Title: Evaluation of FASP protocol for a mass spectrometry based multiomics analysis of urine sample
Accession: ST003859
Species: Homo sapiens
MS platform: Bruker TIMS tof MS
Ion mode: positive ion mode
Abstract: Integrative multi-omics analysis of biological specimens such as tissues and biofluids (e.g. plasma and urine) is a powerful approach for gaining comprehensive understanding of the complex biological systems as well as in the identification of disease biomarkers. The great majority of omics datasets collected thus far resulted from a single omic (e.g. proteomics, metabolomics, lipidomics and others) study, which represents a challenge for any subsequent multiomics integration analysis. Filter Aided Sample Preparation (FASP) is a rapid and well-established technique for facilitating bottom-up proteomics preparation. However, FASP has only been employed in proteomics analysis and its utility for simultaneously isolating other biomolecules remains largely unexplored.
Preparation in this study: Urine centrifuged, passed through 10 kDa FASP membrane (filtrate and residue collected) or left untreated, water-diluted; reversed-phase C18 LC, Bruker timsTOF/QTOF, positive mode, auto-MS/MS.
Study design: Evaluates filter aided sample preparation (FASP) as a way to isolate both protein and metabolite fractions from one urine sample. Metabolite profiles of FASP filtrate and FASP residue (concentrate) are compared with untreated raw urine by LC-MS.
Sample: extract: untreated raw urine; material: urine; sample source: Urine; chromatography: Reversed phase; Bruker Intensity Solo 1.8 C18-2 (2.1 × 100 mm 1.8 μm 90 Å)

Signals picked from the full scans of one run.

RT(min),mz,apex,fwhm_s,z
12.29,463.226,3.4e3,5,-
12.32,597.356,3.3e3,10,1
12.37,334.230,1.8e3,11,-
12.39,299.157,2.2e3,11,1
12.46,463.226,3.2e3,5,1
12.47,277.176,5.5e3,10,1
12.47,317.168,4.4e3,9,-
12.47,161.094,2.7e3,10,-
12.50,172.167,1.8e3,9,-
12.51,485.340,2.2e3,203,-
12.52,217.103,1.8e3,12,1
12.53,297.163,2.3e3,11,1
12.56,368.111,1.8e3,21,-
12.59,251.124,6.3e3,4,1
12.59,291.116,3.9e3,5,-
12.60,332.326,3.0e3,6,1
12.63,270.311,1.7e3,10,1
12.69,245.075,3.4e3,11,1
12.69,338.262,2.2e3,11,1
12.84,397.289,2.0e3,155,-
12.87,227.101,6.2e3,11,-
12.93,187.109,2.5e3,11,-
12.95,311.181,2.8e3,10,-
12.97,435.192,5.1e3,6,1
13.06,61.039,2.0e3,8,-
13.09,398.059,1.9e3,24,1
13.10,296.121,2.3e3,19,-
13.11,274.140,1.9e3,14,1
13.13,376.077,4.0e3,19,-
13.17,415.205,2.1e3,11,-
13.28,437.187,9.2e3,10,1
13.28,453.161,6.6e3,10,1
13.41,310.231,4.0e3,11,1
13.42,288.249,2.4e3,10,-
13.43,194.115,2.4e3,3,-
13.44,239.158,2.5e3,11,-
13.52,269.074,3.0e3,9,-
13.55,221.148,1.8e3,11,-
13.56,502.286,4.5e3,9,1
13.65,318.236,7.2e3,6,1
